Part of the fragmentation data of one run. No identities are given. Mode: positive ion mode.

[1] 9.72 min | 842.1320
|Ion m/z|I|
|:-:|:-:|
|115.1110|6|
|117.0917|18|
|173.1539|33|
|175.1303|7|
|177.1386|5|
|231.1978|16|
|233.1734|10|
|278.7183|7|
|289.2466|6|
|408.3117|5|
|463.3499|6|
|503.9112|5|
|633.9667|6|
|661.4453|6|
|724.5108|5|
|727.5123|5|
|831.6516|10|
|836.2228|6|
|838.0176|6|
|838.6324|100|
|839.0052|9|
|839.1359|91|
|839.2479|6|
|839.3908|6|
|839.6422|88|
|839.7944|6|
|840.1332|36|
|840.4827|5|
|840.6305|12|

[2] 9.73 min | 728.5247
|Ion m/z|I|
|:-:|:-:|
|115.1119|3|
|117.0918|2|
|173.1539|6|
|174.1539|2|
|214.1527|3|
|231.1985|2|
|243.1730|2|
|301.2201|1|
|311.2191|1|
|337.0970|1|
|371.2410|3|
|387.2678|1|
|429.2789|2|
|445.3164|2|
|446.8218|1|
|716.5204|3|
|717.0107|3|
|717.5174|3|
|719.6963|1|
|724.5513|2|
|725.0294|65|
|725.1691|2|
|725.2662|2|
|725.5320|100|
|726.0314|57|
|726.5356|22|

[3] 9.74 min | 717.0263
|Ion m/z|I|
|:-:|:-:|
|107.9674|10|
|115.1118|29|
|117.0895|27|
|133.0841|10|
|137.1071|12|
|157.1225|9|
|173.1530|49|
|175.1350|14|
|186.1191|12|
|217.1768|9|
|231.1939|15|
|233.1761|27|
|241.2024|10|
|247.1859|9|
|250.1974|12|
|269.7178|17|
|270.2194|25|
|279.0931|10|
|298.7418|27|
|327.7528|18|
|328.2632|11|
|330.2414|10|
|349.2595|10|
|377.1945|13|
|378.1971|9|
|426.3145|9|
|453.8677|9|
|582.9013|9|
|626.9869|9|
|713.2252|11|
|713.8509|9|
|714.0393|50|
|714.5389|100|
|715.0350|24|

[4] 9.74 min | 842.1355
|Ion m/z|I|
|:-:|:-:|
|115.1098|17|
|117.0926|17|
|118.0970|5|
|141.1192|5|
|157.1150|5|
|173.1535|40|
|174.1618|10|
|214.1550|5|
|231.1935|25|
|233.1779|7|
|337.8610|5|
|349.2437|5|
|365.1299|5|
|366.2814|5|
|407.3195|9|
|429.2895|7|
|440.7697|6|
|543.3939|5|
|601.4468|6|
|606.6638|5|
|736.0127|5|
|775.0003|5|
|833.5965|7|
|838.6376|82|
|839.1370|100|
|839.2968|6|
|839.6393|85|
|840.1418|45|
|840.5681|6|
|840.6317|11|

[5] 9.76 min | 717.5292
|Ion m/z|I|
|:-:|:-:|
|99.0772|14|
|115.0716|14|
|115.1135|64|
|116.1126|15|
|117.0904|28|
|145.1248|15|
|149.9569|13|
|173.1527|100|
|175.1357|20|
|177.0946|24|
|192.8986|17|
|231.1947|48|
|233.1739|26|
|251.1753|14|
|272.6963|14|
|289.2362|19|
|291.2148|19|
|298.7406|18|
|321.7275|15|
|327.7554|14|
|337.2737|14|
|357.2950|17|
|377.1975|19|
|452.8697|15|
|627.4813|14|
|691.0066|13|
|713.8777|14|
|714.0380|79|
|714.5403|62|
|714.8702|20|
|715.0316|25|
|715.5406|23|
|717.5188|35|

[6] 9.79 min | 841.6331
|Ion m/z|I|
|:-:|:-:|
|115.1110|18|
|117.0918|19|
|134.1228|6|
|173.1543|34|
|175.1320|7|
|186.1435|5|
|197.1182|5|
|203.1595|6|
|231.1938|16|
|233.1723|13|
|263.9430|5|
|269.7205|6|
|313.1829|6|
|405.3238|8|
|543.3847|8|
|561.4070|7|
|603.4020|5|
|708.5446|6|
|717.5106|5|
|719.4777|5|
|828.6501|6|
|838.5175|6|
|838.5578|6|
|838.6293|100|
|839.0250|6|
|839.1343|95|
|839.6378|74|
|839.7870|8|

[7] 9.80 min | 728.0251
|Ion m/z|I|
|:-:|:-:|
|115.1124|7|
|117.0912|2|
|173.1545|6|
|174.1589|2|
|175.1331|2|
|255.1550|2|
|301.2151|2|
|311.2213|2|
|331.2319|2|
|371.2388|2|
|427.3052|2|
|429.2747|2|
|487.3211|3|
|562.4014|3|
|677.4745|2|
|715.5389|2|
|717.0193|2|
|717.5151|2|
|719.6644|1|
|724.0579|5|
|724.5524|3|
|725.0281|100|
|725.5305|79|
|725.8384|1|
|726.0307|41|

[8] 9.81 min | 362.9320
|Ion m/z|I|
|:-:|:-:|
|105.0355|36|
|106.0364|28|
|107.9645|53|
|133.0888|24|
|158.9632|22|
|160.9663|18|
|163.0739|100|
|164.0795|40|
|165.0811|31|
|226.9534|16|
|243.0992|37|
|320.8575|18|
|324.1637|17|
|360.3171|20|
|361.1516|12|

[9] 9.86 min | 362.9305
|Ion m/z|I|
|:-:|:-:|
|105.0335|16|
|107.9655|17|
|129.9855|17|
|151.0983|15|
|158.9650|28|
|163.0748|100|
|163.1098|21|
|164.0778|57|
|226.9463|28|
|228.9164|16|
|243.0978|21|
|336.8972|21|

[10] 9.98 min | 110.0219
|Ion m/z|I|
|:-:|:-:|
|89.0069|31|
|90.0090|61|
|96.9632|25|
|97.9524|26|
|98.0158|35|
|99.0123|100|
|100.0126|56|
|101.0120|29|

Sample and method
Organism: Homo sapiens
Acquired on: maXis
Preparation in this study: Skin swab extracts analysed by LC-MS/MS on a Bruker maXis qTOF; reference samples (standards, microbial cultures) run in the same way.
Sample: material: skin swab
Project: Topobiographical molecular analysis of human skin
